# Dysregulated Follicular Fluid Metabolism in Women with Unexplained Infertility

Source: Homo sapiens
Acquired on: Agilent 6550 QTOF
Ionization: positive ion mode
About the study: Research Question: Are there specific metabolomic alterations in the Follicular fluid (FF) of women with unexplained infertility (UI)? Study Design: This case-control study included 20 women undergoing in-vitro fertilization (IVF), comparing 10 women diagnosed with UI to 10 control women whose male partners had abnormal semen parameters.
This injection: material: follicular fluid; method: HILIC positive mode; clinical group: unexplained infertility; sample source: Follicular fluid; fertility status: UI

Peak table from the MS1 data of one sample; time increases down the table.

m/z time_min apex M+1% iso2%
202.1787 1.69 2.5e6 10 1
102.0903 1.69 4.9e4 6 -
628.3780 1.76 1.7e4 - -
716.4295 1.76 1.0e4 62 -
171.1477 1.83 9.1e4 10 -
114.1265 1.83 1.2e4 - -
235.0591 1.90 1.8e5 10 4
158.0617 2.05 1.0e5 8 5
175.0883 2.05 7.4e4 11 4
171.1112 2.05 1.0e4 - -
104.1064 2.38 6.0e6 5 -
158.1521 2.51 8.2e4 10 -
159.1113 2.72 1.6e4 - -
150.1109 2.78 2.9e4 7 -
114.0651 3.15 2.6e6 4 -
227.1231 3.15 4.8e4 11 -
348.1167 3.15 9.7e3 18 -
136.0467 3.17 1.8e5 5 -
249.1044 3.17 2.6e4 12 -
152.0201 3.17 1.4e4 - -
776.5066 3.17 9.0e3 54 -
158.9623 3.34 1.4e4 - -
430.9098 3.34 9.2e3 - -
663.4483 3.39 1.1e4 50 13
416.2238 3.46 1.3e4 23 -
137.0690 3.56 2.0e4 10 -
128.0691 3.91 1.9e4 9 -
186.1106 3.91 1.6e4 13 -
137.0441 4.02 2.9e4 - -
155.0524 4.14 3.1e4 5 -
559.5122 4.14 1.3e4 37 -
112.0489 4.14 1.1e4 - -
294.9488 4.14 1.0e4 - -
587.5431 4.14 9.4e3 42 -
585.3698 4.20 1.9e4 30 -
272.9666 4.20 9.2e3 - -
255.0996 4.20 9.0e3 - -
250.9855 4.20 8.9e3 - -
112.0749 4.38 1.3e4 - -
134.0699 4.44 2.7e4 9 -
166.0707 4.44 2.5e4 - -
316.2454 4.44 2.0e4 18 -
314.2297 4.44 1.9e4 16 -
143.1525 4.44 1.3e4 - -
263.1030 4.44 1.2e4 15 -
129.1009 4.44 1.1e4 - -
537.5305 4.44 9.1e3 40 -
609.2762 4.53 9.6e4 35 7
297.1451 4.53 1.3e4 21 -
126.1008 4.53 1.3e4 - -
322.1765 4.53 1.2e4 - -
275.0924 4.53 1.0e4 - -
249.0744 4.59 7.1e4 12 4
175.0325 4.59 1.4e4 - -
262.0693 4.59 1.3e4 - -
382.4120 4.59 1.0e4 28 -
333.1060 4.59 9.3e3 - -
288.2141 4.68 3.1e4 - -
369.2153 4.68 8.9e3 - -
426.2715 4.74 1.7e4 - -
157.1427 4.74 1.4e4 - -
703.5684 4.74 1.2e4 - -
310.1980 4.74 1.0e4 - -
552.3498 4.74 9.1e3 - -
130.0856 4.74 9.0e3 - -
269.1240 4.80 2.0e5 14 -
121.0381 4.80 6.6e4 7 -
210.0504 4.80 2.8e4 - -
286.1986 4.80 2.2e4 17 -
170.1242 4.80 1.1e4 25 -
481.3122 4.80 8.9e3 - -
453.2771 4.80 8.8e3 - -
188.0691 4.85 9.0e5 11 1
247.1425 4.85 7.1e5 14 1
285.0980 4.85 4.2e5 14 7
118.0636 4.85 1.5e5 9 -
144.0791 4.85 1.4e5 9 -
146.0585 4.85 1.0e5 10 -
544.3348 4.85 8.0e4 30 -
170.0579 4.85 4.2e4 12 -
546.3490 4.85 4.1e4 30 17
226.0241 4.85 3.0e4 - -
117.0560 4.85 3.0e4 - -
143.0713 4.85 2.8e4 - -
115.0528 4.85 2.4e4 - -
568.3386 4.85 1.8e4 34 -
142.0632 4.85 1.4e4 - -
519.2900 4.85 1.1e4 - -
566.3207 4.85 1.1e4 34 -
230.1844 4.85 1.1e4 - -
582.2915 4.85 9.4e3 - -
496.3368 4.93 1.1e6 26 4
520.3357 4.93 2.3e5 25 -
522.3508 4.93 1.3e5 26 -
518.3180 4.93 1.2e5 24 -
524.3667 4.93 1.2e5 25 5
306.1897 4.93 4.9e4 19 -
558.2915 4.93 4.7e4 31 -
560.3091 4.93 3.4e4 28 -
562.3266 4.93 3.3e4 28 11
542.3173 4.93 2.5e4 35 -
260.1834 4.93 1.4e4 14 -
510.3457 4.93 9.8e3 - -
534.2923 4.99 2.8e5 23 -
494.3196 4.99 2.2e4 35 -
482.3177 4.99 1.0e4 - -
468.3040 5.04 1.7e4 - -
206.9800 5.12 4.2e4 - -
191.0063 5.12 1.4e4 - -
448.2530 5.12 1.4e4 33 -
246.1674 5.20 1.6e4 - -
379.1746 5.20 1.4e4 - -
479.2967 5.20 1.4e4 36 -
450.2117 5.20 1.3e4 27 -
382.2464 5.20 1.3e4 34 -
491.2964 5.20 1.1e4 36 -
540.3500 5.20 9.9e3 - -
255.2261 5.20 9.2e3 - -
593.3744 5.20 8.9e3 38 -
158.1164 5.26 9.6e5 7 1
196.0713 5.26 1.5e5 9 7
180.0974 5.26 3.4e4 - -
408.2600 5.26 1.4e4 27 -
240.1774 5.26 1.2e4 - -
469.3123 5.26 1.1e4 - -
434.2371 5.33 7.4e4 23 7
477.2792 5.33 3.8e4 28 -
394.2448 5.33 3.1e4 27 11
505.2738 5.33 2.6e4 28 14
548.3161 5.33 2.6e4 32 -
160.1789 5.33 2.2e4 - -
465.2814 5.33 1.9e4 34 -
536.3202 5.33 1.0e4 - -
508.3227 5.33 1.0e4 - -
410.2747 5.33 9.0e3 - -
112.1110 5.33 8.9e3 - -
363.2005 5.39 1.1e5 21 6
406.2427 5.39 2.8e4 24 -
520.3233 5.39 1.9e4 35 -
591.3592 5.39 1.7e4 37 -
449.2847 5.39 1.4e4 33 -
132.9035 5.39 1.3e4 - -
605.3745 5.39 1.3e4 39 -
126.1263 5.39 1.2e4 - -
619.3542 5.39 1.1e4 - -
662.3961 5.39 1.0e4 47 -
467.2967 5.39 8.9e3 - -
455.2971 5.48 2.7e4 29 -
200.1847 5.48 1.2e4 - -
341.2190 5.54 1.0e5 17 5
182.0560 5.54 1.0e5 - -
232.1523 5.54 6.6e4 13 -
412.2555 5.54 4.7e4 27 8
569.3750 5.54 1.9e4 40 -
304.2080 5.54 1.8e4 - -
526.3340 5.54 1.7e4 36 -
483.2932 5.54 1.6e4 - -
427.3008 5.54 1.5e4 - -
384.2603 5.54 1.5e4 35 -
583.3905 5.54 1.4e4 34 -
146.1636 5.54 1.3e4 - -
512.3533 5.54 1.1e4 - -
640.4121 5.54 1.0e4 45 -
654.4274 5.54 1.0e4 42 -
271.2212 5.54 9.9e3 - -
147.1596 5.54 9.0e3 - -
144.1005 5.61 2.0e6 7 -
166.0823 5.61 1.2e5 8 -
113.1061 5.61 1.3e4 - -
114.0905 5.61 9.9e3 - -
314.2632 5.61 9.0e3 - -
150.0757 5.67 1.1e4 - -
252.1602 5.67 9.8e3 - -
352.1862 5.67 9.6e3 - -
283.1288 5.67 9.6e3 - -
302.1938 5.77 2.0e5 15 -
156.0403 5.77 2.0e5 5 7
241.1518 5.77 2.4e4 11 -
282.1169 5.77 1.4e4 - -
118.0860 5.82 1.0e7 6 -
140.0668 5.82 5.3e5 5 -
229.1529 5.82 3.0e5 12 -
257.1446 5.82 3.5e4 - -
726.3538 5.82 2.2e4 38 -
370.4129 5.90 3.5e5 25 2
218.1366 5.90 1.6e5 - -
279.1344 5.90 5.2e4 - -
296.3285 5.90 3.4e4 21 -
456.3277 5.90 1.4e4 - -
334.1762 5.90 1.3e4 25 -
410.4430 5.90 1.2e4 - -
384.4272 5.90 1.0e4 - -
297.1451 5.96 2.3e4 - -
131.1162 5.96 1.6e4 - -
319.1316 5.96 9.0e3 - -
210.0480 6.03 2.9e4 - -
138.0531 6.09 2.8e4 9 -
430.9098 6.09 2.8e4 - -
160.0352 6.09 2.7e4 - -
702.8576 6.09 1.4e4 - -
